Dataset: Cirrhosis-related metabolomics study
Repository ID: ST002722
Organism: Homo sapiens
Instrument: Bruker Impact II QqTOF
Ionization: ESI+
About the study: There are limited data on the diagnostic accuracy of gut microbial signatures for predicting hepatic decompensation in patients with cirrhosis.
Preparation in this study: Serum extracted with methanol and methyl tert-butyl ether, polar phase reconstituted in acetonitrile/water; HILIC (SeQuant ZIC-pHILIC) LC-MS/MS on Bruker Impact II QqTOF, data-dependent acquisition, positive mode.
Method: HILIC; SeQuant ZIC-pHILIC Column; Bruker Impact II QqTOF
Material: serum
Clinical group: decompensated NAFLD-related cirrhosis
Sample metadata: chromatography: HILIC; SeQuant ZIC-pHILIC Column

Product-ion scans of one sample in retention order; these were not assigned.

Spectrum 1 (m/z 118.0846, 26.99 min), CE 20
| m/z | Intensity |
| --- | --- |
| 118.0867 | 100 |

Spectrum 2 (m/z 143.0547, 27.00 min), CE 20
| m/z | Intensity |
| --- | --- |
| 83.0216 | 100 |

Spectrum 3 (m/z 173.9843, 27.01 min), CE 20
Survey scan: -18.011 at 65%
| m/z | Intensity |
| --- | --- |
| 118.0856 | 100 |

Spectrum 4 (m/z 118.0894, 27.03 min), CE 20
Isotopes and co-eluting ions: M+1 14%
| m/z | Intensity |
| --- | --- |
| 118.0869 | 100 |

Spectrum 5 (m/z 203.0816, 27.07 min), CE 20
| m/z | Intensity |
| --- | --- |
| 119.0195 | 100 |
| 101.0098 | 61 |

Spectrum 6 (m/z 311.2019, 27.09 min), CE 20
| m/z | Intensity |
| --- | --- |
| 311.2004 | 100 |

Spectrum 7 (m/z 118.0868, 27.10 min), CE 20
| m/z | Intensity |
| --- | --- |
| 118.0867 | 100 |

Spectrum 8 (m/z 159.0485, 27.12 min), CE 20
| m/z | Intensity |
| --- | --- |
| 98.9752 | 100 |

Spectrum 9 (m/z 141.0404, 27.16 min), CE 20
| m/z | Intensity |
| --- | --- |
| 83.0222 | 100 |

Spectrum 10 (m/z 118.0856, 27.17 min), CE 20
| m/z | Intensity |
| --- | --- |
| 118.0877 | 100 |

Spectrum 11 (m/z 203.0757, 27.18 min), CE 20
| m/z | Intensity |
| --- | --- |
| 119.0200 | 100 |
| 101.0088 | 56 |

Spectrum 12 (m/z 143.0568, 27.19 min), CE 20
| m/z | Intensity |
| --- | --- |
| 83.0215 | 100 |

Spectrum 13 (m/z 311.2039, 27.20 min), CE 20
| m/z | Intensity |
| --- | --- |
| 311.2004 | 100 |
| 223.1125 | 76 |

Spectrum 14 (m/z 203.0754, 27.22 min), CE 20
| m/z | Intensity |
| --- | --- |
| 119.0191 | 100 |
| 137.0312 | 53 |
| 101.0089 | 50 |

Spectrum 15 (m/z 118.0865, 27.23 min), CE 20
| m/z | Intensity |
| --- | --- |
| 118.0872 | 100 |

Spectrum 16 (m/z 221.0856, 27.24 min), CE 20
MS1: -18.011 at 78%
| m/z | Intensity |
| --- | --- |
| 98.9752 | 100 |

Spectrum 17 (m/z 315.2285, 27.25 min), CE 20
| m/z | Intensity |
| --- | --- |
| 315.2326 | 100 |

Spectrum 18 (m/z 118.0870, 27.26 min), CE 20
| m/z | Intensity |
| --- | --- |
| 118.0866 | 100 |

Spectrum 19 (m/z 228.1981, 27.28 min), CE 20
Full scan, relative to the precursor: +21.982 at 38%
| m/z | Intensity |
| --- | --- |
| 95.0854 | 100 |

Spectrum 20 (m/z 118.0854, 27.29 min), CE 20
| m/z | Intensity |
| --- | --- |
| 118.0871 | 100 |

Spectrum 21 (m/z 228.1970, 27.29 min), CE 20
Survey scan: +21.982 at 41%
| m/z | Intensity |
| --- | --- |
| 95.0863 | 100 |

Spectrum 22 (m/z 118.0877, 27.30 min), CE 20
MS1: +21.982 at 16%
| m/z | Intensity |
| --- | --- |
| 118.0874 | 100 |

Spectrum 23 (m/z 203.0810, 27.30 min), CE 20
| m/z | Intensity |
| --- | --- |
| 101.0082 | 100 |
| 119.0190 | 83 |

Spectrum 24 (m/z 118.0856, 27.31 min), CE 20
| m/z | Intensity |
| --- | --- |
| 118.0870 | 100 |

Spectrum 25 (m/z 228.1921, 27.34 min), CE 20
| m/z | Intensity |
| --- | --- |
| 109.1023 | 100 |
| 95.0848 | 99 |
| 81.0704 | 66 |
| 67.0543 | 57 |
| 83.0858 | 50 |

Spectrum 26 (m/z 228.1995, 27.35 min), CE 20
| m/z | Intensity |
| --- | --- |
| 95.0861 | 100 |
| 109.1027 | 70 |
| 67.0539 | 69 |
| 81.0700 | 66 |
| 175.1498 | 46 |

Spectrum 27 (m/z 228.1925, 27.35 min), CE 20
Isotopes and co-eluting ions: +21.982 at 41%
| m/z | Intensity |
| --- | --- |
| 95.0855 | 100 |
| 81.0695 | 60 |
| 67.0542 | 53 |
| 109.1016 | 51 |

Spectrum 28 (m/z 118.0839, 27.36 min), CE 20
| m/z | Intensity |
| --- | --- |
| 118.0872 | 100 |

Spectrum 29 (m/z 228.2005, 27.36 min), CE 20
| m/z | Intensity |
| --- | --- |
| 95.0854 | 100 |
| 67.0543 | 52 |
| 83.0859 | 47 |
| 109.1013 | 47 |
| 81.0697 | 41 |

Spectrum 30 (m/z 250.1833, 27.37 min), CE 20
| m/z | Intensity |
| --- | --- |
| 250.1778 | 100 |

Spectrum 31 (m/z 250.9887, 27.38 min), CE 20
| m/z | Intensity |
| --- | --- |
| 250.1780 | 100 |

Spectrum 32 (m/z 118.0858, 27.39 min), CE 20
| m/z | Intensity |
| --- | --- |
| 118.0866 | 100 |
| 72.0807 | 48 |

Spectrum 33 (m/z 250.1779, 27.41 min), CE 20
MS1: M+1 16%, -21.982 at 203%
| m/z | Intensity |
| --- | --- |
| 250.1781 | 100 |

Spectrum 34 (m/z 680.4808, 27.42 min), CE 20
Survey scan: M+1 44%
| m/z | Intensity |
| --- | --- |
| 663.4543 | 100 |
| 664.4607 | 68 |

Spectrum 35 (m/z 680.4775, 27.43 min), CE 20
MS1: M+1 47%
| m/z | Intensity |
| --- | --- |
| 663.4547 | 100 |
| 664.4604 | 37 |
| 607.3951 | 15 |

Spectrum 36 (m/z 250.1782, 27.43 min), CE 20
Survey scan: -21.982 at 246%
| m/z | Intensity |
| --- | --- |
| 250.1786 | 100 |

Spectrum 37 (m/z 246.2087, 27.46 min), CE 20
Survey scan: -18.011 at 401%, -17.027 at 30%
| m/z | Intensity |
| --- | --- |
| 246.2068 | 100 |

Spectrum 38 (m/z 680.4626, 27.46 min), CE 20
| m/z | Intensity |
| --- | --- |
| 663.4550 | 100 |
| 664.4605 | 64 |
| 607.3938 | 19 |
| 665.4590 | 16 |

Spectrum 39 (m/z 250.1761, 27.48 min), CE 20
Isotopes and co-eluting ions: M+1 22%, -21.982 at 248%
| m/z | Intensity |
| --- | --- |
| 250.1789 | 100 |

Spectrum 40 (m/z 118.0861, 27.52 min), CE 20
| m/z | Intensity |
| --- | --- |
| 72.0803 | 100 |
| 118.0865 | 82 |

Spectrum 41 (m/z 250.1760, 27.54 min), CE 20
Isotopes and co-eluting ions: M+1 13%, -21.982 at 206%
| m/z | Intensity |
| --- | --- |
| 250.1768 | 100 |

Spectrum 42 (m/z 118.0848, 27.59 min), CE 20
| m/z | Intensity |
| --- | --- |
| 118.0860 | 100 |

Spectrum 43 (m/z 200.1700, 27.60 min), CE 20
| m/z | Intensity |
| --- | --- |
| 119.0216 | 100 |

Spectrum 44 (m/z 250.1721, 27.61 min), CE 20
| m/z | Intensity |
| --- | --- |
| 250.1761 | 100 |

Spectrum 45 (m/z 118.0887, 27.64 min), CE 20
| m/z | Intensity |
| --- | --- |
| 118.0867 | 100 |

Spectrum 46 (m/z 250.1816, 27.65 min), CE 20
| m/z | Intensity |
| --- | --- |
| 250.1785 | 100 |

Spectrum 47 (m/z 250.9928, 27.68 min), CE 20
| m/z | Intensity |
| --- | --- |
| 250.1796 | 100 |

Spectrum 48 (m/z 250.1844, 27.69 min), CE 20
| m/z | Intensity |
| --- | --- |
| 250.1792 | 100 |

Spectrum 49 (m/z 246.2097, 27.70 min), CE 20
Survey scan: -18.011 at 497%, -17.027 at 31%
| m/z | Intensity |
| --- | --- |
| 246.2070 | 100 |

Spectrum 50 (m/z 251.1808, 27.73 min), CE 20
| m/z | Intensity |
| --- | --- |
| 250.1779 | 100 |

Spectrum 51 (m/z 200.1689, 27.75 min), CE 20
| m/z | Intensity |
| --- | --- |
| 81.0702 | 100 |

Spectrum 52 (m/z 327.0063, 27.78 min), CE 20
| m/z | Intensity |
| --- | --- |
| 98.9844 | 100 |
| 91.0549 | 61 |

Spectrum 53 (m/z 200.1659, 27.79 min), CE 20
| m/z | Intensity |
| --- | --- |
| 81.0691 | 100 |

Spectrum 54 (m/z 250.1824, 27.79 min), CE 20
| m/z | Intensity |
| --- | --- |
| 250.1786 | 100 |

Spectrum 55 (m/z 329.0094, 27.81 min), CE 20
| m/z | Intensity |
| --- | --- |
| 91.0540 | 100 |
| 98.9843 | 96 |

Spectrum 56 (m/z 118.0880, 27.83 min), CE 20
| m/z | Intensity |
| --- | --- |
| 118.0870 | 100 |

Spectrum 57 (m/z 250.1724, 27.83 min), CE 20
| m/z | Intensity |
| --- | --- |
| 250.1764 | 100 |

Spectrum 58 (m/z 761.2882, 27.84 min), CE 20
| m/z | Intensity |
| --- | --- |
| 475.1730 | 100 |
| 759.2861 | 78 |

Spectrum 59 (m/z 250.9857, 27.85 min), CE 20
| m/z | Intensity |
| --- | --- |
| 250.1781 | 100 |

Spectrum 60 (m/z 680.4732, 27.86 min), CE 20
| m/z | Intensity |
| --- | --- |
| 663.4565 | 100 |
| 664.4600 | 35 |
| 607.3917 | 19 |
